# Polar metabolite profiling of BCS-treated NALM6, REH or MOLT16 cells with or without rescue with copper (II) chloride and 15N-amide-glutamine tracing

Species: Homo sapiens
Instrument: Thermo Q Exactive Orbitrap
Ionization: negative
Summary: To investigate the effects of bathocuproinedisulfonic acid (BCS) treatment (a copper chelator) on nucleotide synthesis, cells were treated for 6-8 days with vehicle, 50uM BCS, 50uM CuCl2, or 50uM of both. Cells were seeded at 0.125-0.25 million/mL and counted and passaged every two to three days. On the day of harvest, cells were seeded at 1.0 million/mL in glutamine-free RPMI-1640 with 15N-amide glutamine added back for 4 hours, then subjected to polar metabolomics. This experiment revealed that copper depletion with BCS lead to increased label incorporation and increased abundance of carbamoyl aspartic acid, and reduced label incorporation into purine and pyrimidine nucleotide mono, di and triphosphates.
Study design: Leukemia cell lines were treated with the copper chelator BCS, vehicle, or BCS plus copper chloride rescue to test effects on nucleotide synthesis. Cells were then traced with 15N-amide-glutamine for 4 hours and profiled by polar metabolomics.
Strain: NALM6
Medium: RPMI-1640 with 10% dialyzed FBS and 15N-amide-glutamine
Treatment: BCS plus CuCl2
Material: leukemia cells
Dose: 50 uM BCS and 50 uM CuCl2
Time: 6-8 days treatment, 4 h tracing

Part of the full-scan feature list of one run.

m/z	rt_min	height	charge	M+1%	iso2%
394.758	5.71	5.4e6	-	-	-
212.019	5.71	3.3e6	-	-	-
138.982	5.71	3.2e6	-	-	-
395.167	5.71	2.5e6	-	-	-
228.014	5.73	2.0e7	-	-	-
232.994	5.73	4.8e6	-	-	-
229.999	5.73	2.6e6	-	-	-
258.095	5.75	8.3e6	-	-	-
258.008	5.76	2.7e6	-	-	-
178.993	5.78	2.7e6	-	-	-
87.997	5.81	3.1e6	-	-	-
164.990	5.83	9.7e6	-	-	-
272.003	5.83	3.3e6	-	-	-
351.012	5.83	2.8e6	-	-	-
165.998	5.83	2.7e6	-	-	-
94.981	5.83	2.5e6	-	-	-
367.007	5.85	5.9e6	-	-	-
138.003	5.85	2.7e7	-	-	-
182.996	5.85	3.9e6	-	-	-
380.986	5.88	7.1e6	1	18	-
130.089	5.88	4.9e6	-	-	-
137.106	5.88	2.5e6	-	-	-
181.993	5.90	4.0e7	-	-	-
106.997	5.90	3.1e6	-	-	-
122.993	5.93	3.5e7	-	-	-
121.001	5.93	4.9e6	-	-	-
183.001	5.93	4.6e6	-	-	-
138.003	5.95	2.3e7	1	9	-
258.091	5.95	6.2e6	-	-	-
153.994	5.95	5.9e6	-	-	-
426.938	5.97	8.9e6	1	16	13
167.006	5.98	7.1e6	-	-	-
257.876	5.98	3.4e6	-	-	-
138.003	6.05	2.0e7	-	-	-
153.994	6.05	5.0e6	-	-	-
110.993	6.07	3.2e7	-	-	-
364.991	6.07	8.6e6	-	-	-
257.869	6.07	5.1e6	-	-	-
274.000	6.07	4.7e6	-	-	-
321.985	6.07	4.7e6	-	-	-
395.176	6.07	4.1e6	1	17	-
154.986	6.07	4.1e6	-	-	-
154.964	6.07	3.8e6	-	-	-
277.996	6.07	3.4e6	-	-	-
394.752	6.07	3.1e6	-	-	-
129.021	6.27	1.4e7	1	5	-
111.010	6.27	4.3e6	-	-	-
233.031	6.27	4.2e6	1	9	-
89.025	6.29	4.3e6	-	-	-
112.990	6.29	4.3e6	-	-	-
153.994	6.29	2.9e6	-	-	-
143.000	6.32	4.6e6	-	-	-
99.009	6.32	4.4e6	-	-	-
190.037	6.37	3.5e6	-	-	-
335.017	6.56	5.5e6	-	-	-
269.040	6.56	3.2e6	-	-	-
391.034	6.56	2.9e6	-	-	-
758.966	6.59	7.5e6	1	31	18
362.994	7.03	2.5e7	1	15	-
275.014	7.03	2.0e7	1	13	4
258.985	7.15	3.2e6	-	-	-
75.009	7.23	3.6e6	-	-	-
128.037	7.26	4.2e6	1	5	-
163.026	7.26	2.5e6	1	7	-
364.991	7.28	1.1e8	1	16	8
173.010	7.28	9.6e6	1	6	-
159.012	7.28	7.8e6	-	-	-
114.058	7.28	6.0e6	-	-	-
146.047	7.28	4.3e6	1	7	-
321.001	7.28	3.3e6	-	-	-
89.025	7.28	2.9e6	1	4	-
101.025	7.28	2.7e6	-	-	-
274.001	7.30	6.3e6	1	13	-
138.021	7.30	2.7e6	-	-	-
75.009	7.35	1.3e7	1	2	-
115.005	7.38	1.4e7	1	4	1
99.009	7.38	2.6e6	-	-	-
191.021	7.40	3.9e7	1	7	1
129.021	7.40	2.3e7	1	6	1
391.034	7.40	1.6e7	1	13	3
383.048	7.40	1.1e7	1	13	4
390.037	7.40	4.4e6	-	-	-
394.966	7.45	2.5e8	1	18	11
257.982	7.45	1.5e8	1	16	22
306.986	7.45	4.3e7	1	13	9
229.987	7.45	8.7e6	1	13	13
350.976	7.45	6.2e6	1	14	10
275.980	7.45	3.8e6	-	-	-
303.975	7.45	3.5e6	-	-	-
273.977	7.45	3.5e6	1	12	8
586.993	7.45	3.5e6	1	22	9
138.987	7.45	3.2e6	1	8	-
333.019	7.48	2.7e6	1	13	-
105.020	7.53	1.3e7	-	-	-
305.033	7.58	5.0e6	1	10	3
171.031	7.58	4.7e6	1	7	-
261.062	7.60	2.1e7	-	-	-
219.033	7.60	1.2e7	1	7	1
218.036	7.60	3.2e6	-	-	-
105.020	7.62	3.7e7	1	3	1
257.982	7.62	2.0e7	1	13	13
790.939	7.62	2.5e6	-	-	-
206.032	7.72	2.6e6	-	-	-
257.982	7.84	3.1e7	1	14	14
190.037	8.00	1.3e7	1	6	-
130.016	8.00	1.3e7	-	-	-
363.038	8.02	5.9e6	1	14	-
88.004	8.07	5.2e6	1	2	-
94.981	8.12	6.1e6	-	-	-
133.016	8.12	3.4e6	-	-	-
335.043	8.17	5.2e7	1	11	2
334.047	8.17	1.3e7	-	-	-
257.982	8.20	1.8e7	1	13	13
306.986	8.20	4.9e6	1	16	1
103.004	8.22	2.6e7	-	-	-
201.053	8.22	5.9e6	1	8	-
337.059	8.27	1.3e7	1	10	3
136.035	8.27	5.5e6	-	-	-
336.062	8.27	3.3e6	-	-	-
94.981	8.30	5.1e6	-	-	-
165.042	8.34	5.9e7	1	5	-
135.032	8.37	3.5e8	1	5	1
163.026	8.37	2.3e8	1	6	1
279.053	8.37	1.1e8	1	9	2
307.048	8.37	9.8e7	1	11	1
103.004	8.37	5.2e7	1	3	-
278.057	8.37	2.6e7	-	-	-
306.052	8.37	2.4e7	-	-	-
309.064	8.37	1.9e7	1	8	2
327.057	8.37	8.9e6	1	10	-
226.997	8.37	5.7e6	-	-	-
133.016	8.37	4.9e6	1	5	8
308.067	8.37	4.9e6	-	-	-
320.998	8.37	4.0e6	1	7	10
263.058	8.37	3.4e6	1	8	-
365.993	8.37	3.2e6	-	-	-
75.009	8.37	3.0e6	-	-	-
341.019	8.37	2.9e6	1	10	7
257.982	8.39	7.4e6	1	13	14
281.052	8.44	2.7e6	1	11	3
309.047	8.46	5.9e6	1	13	3
96.970	8.47	4.8e6	-	-	-
146.019	8.49	2.4e7	-	-	-
115.005	8.49	9.6e6	-	-	-
87.009	8.54	4.4e6	-	-	-
145.016	8.59	1.5e9	1	6	1
291.036	8.59	6.2e7	1	11	3
191.021	8.59	3.8e7	1	7	-
115.005	8.59	2.8e7	1	3	-
180.992	8.59	2.7e7	1	5	35
129.021	8.59	2.1e7	1	6	-
337.042	8.59	2.0e7	1	11	1
96.970	8.59	1.1e7	-	-	-
309.047	8.59	6.1e6	1	10	-
391.033	8.59	5.9e6	-	-	-
335.043	8.59	5.8e6	-	-	-
363.038	8.59	5.6e6	1	6	2
345.028	8.59	5.3e6	1	15	1
71.014	8.59	4.9e6	-	-	-
98.967	8.59	4.7e6	-	-	-
99.009	8.59	4.4e6	-	-	-
299.022	8.59	2.9e6	1	10	-
383.047	8.59	2.9e6	1	10	-
143.000	8.62	4.5e6	1	7	18
147.020	8.64	7.6e6	-	-	-
96.970	8.72	6.7e6	-	-	-
98.967	8.72	2.5e6	-	-	-
96.970	8.84	4.8e6	-	-	-
171.008	8.84	4.2e6	1	3	-
130.052	8.84	3.2e6	1	5	-
165.042	8.86	1.2e8	1	5	1
129.021	8.86	1.1e7	-	-	-
94.981	8.86	8.3e6	-	-	-
161.011	8.86	5.5e6	1	5	-
87.009	8.86	5.5e6	1	3	-
311.063	8.86	4.2e6	1	14	2
339.074	8.94	2.9e7	1	11	-
338.079	8.94	6.8e6	-	-	-
365.054	8.94	5.8e6	1	14	2
265.057	8.94	5.0e6	1	9	3
226.997	8.94	4.8e6	1	7	33
337.059	8.94	3.8e6	1	9	-
309.064	8.94	3.3e6	1	9	-
129.021	8.99	6.8e6	-	-	-
124.009	9.09	7.2e6	-	-	-
101.025	9.09	2.5e6	-	-	-
119.037	9.16	2.5e6	-	-	-
359.042	9.18	2.9e7	-	-	-
191.021	9.18	2.4e7	1	7	-
367.052	9.18	1.6e7	1	15	-
358.046	9.18	7.5e6	-	-	-
375.037	9.18	7.3e6	1	12	4
331.072	9.20	4.2e6	1	12	-
124.009	9.21	2.1e7	-	-	-
146.060	9.21	2.0e7	1	6	-
174.018	9.21	6.0e6	-	-	-
300.040	9.21	5.3e6	1	13	6
99.009	9.21	3.6e6	-	-	-
175.031	9.23	9.0e7	-	-	-
175.087	9.23	1.3e7	-	-	-
71.014	9.23	2.6e6	-	-	-
87.009	9.31	1.6e7	1	3	-
112.990	9.31	3.8e6	-	-	-
175.026	9.33	3.4e9	1	7	1
127.005	9.33	2.0e7	-	-	-
86.001	9.33	2.5e6	-	-	-
113.026	9.36	6.0e6	-	-	-
360.046	9.36	5.3e6	-	-	-
99.009	9.36	3.7e6	-	-	-
71.014	9.36	2.9e6	-	-	-
115.005	9.38	6.9e7	1	5	-
175.034	9.38	3.4e7	-	-	-
174.964	9.38	1.4e7	-	-	-
175.038	9.38	8.2e6	-	-	-
351.057	9.40	6.6e7	1	15	-
175.036	9.40	1.6e7	-	-	-
145.016	9.40	9.1e6	-	-	-
373.039	9.40	8.4e6	-	-	-
175.043	9.40	4.5e6	-	-	-
394.967	9.47	2.1e7	1	17	8
175.021	9.48	7.9e7	1	5	-
175.018	9.48	2.6e7	1	15	-
87.009	9.48	1.3e7	1	3	-
175.016	9.48	1.0e7	-	-	-
129.021	9.50	9.7e6	1	6	-
351.048	9.50	7.5e6	-	-	-
111.010	9.50	3.2e6	-	-	-
359.044	9.53	3.2e7	-	-	-
358.048	9.53	8.6e6	-	-	-
375.040	9.53	6.1e6	1	10	-
128.037	9.53	6.0e6	-	-	-
277.057	9.53	4.2e6	1	9	-
534.125	9.53	3.0e6	1	19	-
175.018	9.60	4.2e6	-	-	-
146.047	9.62	1.2e8	1	6	1
128.037	9.62	2.2e7	-	-	-
96.970	9.65	7.1e6	-	-	-
244.060	9.65	4.8e6	-	-	-
102.057	9.65	2.4e6	-	-	-
174.018	9.67	1.3e7	-	-	-
244.060	9.70	3.8e6	1	7	-
359.043	9.72	5.7e6	-	-	-
375.038	9.72	4.8e6	-	-	-
87.009	9.72	2.8e6	-	-	-
182.060	9.75	7.3e6	-	-	-
115.005	9.75	5.8e6	-	-	-
138.021	9.75	4.1e6	1	5	-
127.005	9.75	3.7e6	-	-	-
132.032	9.82	1.1e7	1	4	-
94.981	9.82	1.0e7	-	-	-
145.016	9.84	9.0e6	1	6	-
87.009	9.84	3.9e6	1	3	-
135.032	9.84	3.8e6	1	4	4
351.057	9.84	3.5e6	1	14	3
257.982	9.84	2.6e6	1	13	9
197.988	9.87	2.2e7	-	-	-
153.998	9.87	1.9e7	-	-	-
503.056	9.87	1.7e7	1	20	7
174.018	9.87	7.7e6	-	-	-
375.038	9.87	5.6e6	1	13	-
435.079	9.87	2.9e6	1	16	3
75.009	9.89	3.3e6	-	-	-
75.009	9.94	4.5e6	-	-	-
503.056	9.97	3.7e7	1	18	8
394.965	9.97	2.1e7	1	17	8
304.061	9.97	1.2e7	1	10	4
367.052	9.97	9.8e6	-	-	-
145.016	9.97	8.4e6	-	-	-
375.038	9.97	7.8e6	1	10	4
435.079	9.97	6.2e6	1	16	-
391.033	9.97	5.4e6	-	-	-
506.059	9.97	4.5e6	1	16	7
164.058	9.97	3.8e6	-	-	-
306.986	9.97	3.4e6	1	10	9
257.982	9.97	3.3e6	1	13	18
171.008	9.97	2.8e6	-	-	-
129.021	10.04	2.1e7	-	-	-
75.009	10.04	1.6e7	-	-	-
87.009	10.04	1.0e7	-	-	-
99.009	10.04	2.9e6	-	-	-
257.982	10.09	4.4e6	1	14	15
87.009	10.12	9.0e6	-	-	-
191.021	10.14	9.6e7	1	6	1
147.031	10.14	8.4e7	1	5	1
129.021	10.14	6.4e7	1	6	-
209.031	10.14	2.9e7	1	6	2
111.010	10.14	1.4e7	-	-	-
99.009	10.14	8.2e6	1	3	-
101.025	10.14	7.9e6	1	3	-
385.063	10.14	6.8e6	1	13	3
75.009	10.14	5.2e6	-	-	-
85.030	10.14	5.0e6	-	-	-
606.076	10.21	3.0e6	-	-	-
87.009	10.24	1.3e7	-	-	-
427.054	10.26	2.9e7	1	14	4
409.044	10.26	2.8e7	1	13	3
391.033	10.26	1.0e7	1	13	3
426.058	10.26	7.1e6	-	-	-
408.047	10.26	6.9e6	-	-	-
367.052	10.26	4.4e6	-	-	-
607.073	10.26	4.0e6	-	-	-
385.063	10.26	4.0e6	1	14	-
277.944	10.26	3.9e6	1	7	9
608.070	10.26	2.6e6	1	24	6
390.037	10.26	2.5e6	-	-	-
165.042	10.29	1.5e7	1	5	-
147.031	10.31	1.8e8	1	6	1
129.021	10.31	1.5e8	1	6	1
419.068	10.31	1.7e7	-	-	-
99.009	10.31	1.5e7	1	5	-
101.025	10.31	1.3e7	-	-	-
192.024	10.31	1.2e7	1	19	-
85.030	10.31	1.0e7	-	-	-
145.016	10.31	7.6e6	-	-	-
173.010	10.31	5.0e6	-	-	-
117.021	10.31	4.4e6	-	-	-
210.034	10.31	4.0e6	1	26	-
402.061	10.31	2.9e6	-	-	-
191.021	10.39	1.9e8	-	-	-
209.031	10.39	6.2e7	-	-	-
111.010	10.39	4.2e7	1	6	-
401.058	10.39	3.1e7	1	14	4
419.068	10.39	2.4e7	1	12	4
383.047	10.39	2.3e7	1	14	2
409.044	10.39	2.0e7	1	14	3
101.025	10.39	1.9e7	1	5	-
99.009	10.39	1.8e7	-	-	-
427.054	10.39	1.4e7	1	14	4
94.981	10.39	1.1e7	-	-	-
391.033	10.39	8.9e6	1	14	4
163.026	10.39	8.8e6	1	5	-
83.014	10.39	7.8e6	-	-	-
75.009	10.39	6.9e6	-	-	-
408.047	10.39	5.1e6	-	-	-
71.014	10.39	3.7e6	-	-	-
426.058	10.39	3.3e6	-	-	-
127.005	10.39	3.2e6	-	-	-
385.063	10.41	3.7e6	-	-	-
425.039	10.51	1.3e7	1	14	-
407.028	10.51	1.2e7	1	14	-
423.023	10.51	7.5e6	1	13	-
406.032	10.51	3.2e6	-	-	-
424.042	10.51	3.2e6	-	-	-
128.037	10.51	3.0e6	1	8	-
175.026	10.54	3.6e8	1	7	1
394.965	10.54	6.6e7	1	16	9
257.982	10.54	1.8e7	1	12	15
145.016	10.54	1.8e7	1	5	-
153.998	10.54	1.2e7	-	-	-
306.986	10.54	1.1e7	1	13	7
87.009	10.54	7.9e6	-	-	-
115.005	10.54	7.8e6	1	5	-
111.010	10.54	7.1e6	1	5	-
367.052	10.54	6.3e6	1	16	4
146.047	10.54	5.2e6	-	-	-
101.025	10.54	3.6e6	-	-	-
364.991	10.54	3.3e6	1	14	9
138.987	10.54	2.5e6	-	-	-
163.026	10.56	2.1e7	1	5	-
207.015	10.56	1.9e7	1	7	-
145.016	10.69	4.3e6	-	-	-
257.982	10.69	4.3e6	1	13	14
163.026	10.71	7.7e6	1	5	-
207.016	10.71	7.0e6	-	-	-
105.020	10.71	5.0e6	-	-	-
394.965	10.74	1.1e7	1	15	7
393.012	10.74	3.3e6	-	-	-
409.044	10.74	3.3e6	1	15	-
391.033	10.74	3.0e6	1	15	-
377.017	10.74	2.8e6	-	-	-
395.028	10.74	2.8e6	-	-	-
257.982	10.74	2.5e6	1	11	-
302.052	10.74	2.4e6	-	-	-
393.012	10.80	7.8e6	1	13	-
377.017	10.80	7.7e6	1	11	2
395.028	10.80	7.6e6	1	11	3
349.022	10.80	6.4e6	1	11	3
333.028	10.80	4.8e6	1	9	2
407.028	10.80	4.4e6	1	12	-
425.039	10.80	4.2e6	1	16	-
409.044	10.80	3.1e6	1	12	-
302.052	10.80	2.9e6	1	13	-
391.033	10.80	2.5e6	-	-	-
133.016	10.81	8.4e7	1	4	1
191.021	10.81	1.6e7	1	7	1
147.031	10.81	1.5e7	1	5	-
105.020	10.81	1.5e7	-	-	-
179.057	10.81	1.2e7	1	6	1
153.998	10.81	1.2e7	1	5	4
394.965	10.81	1.1e7	1	16	8
163.026	10.81	9.9e6	1	5	-
319.012	10.81	8.6e6	1	10	2
115.005	10.81	8.1e6	1	4	-
111.010	10.81	6.9e6	1	5	-
363.002	10.81	6.6e6	1	11	4
351.038	10.81	5.4e6	1	11	2
275.022	10.81	5.2e6	1	7	2
209.031	10.81	4.2e6	1	7	-
87.009	10.81	4.1e6	-	-	-
177.005	10.81	3.3e6	1	6	-
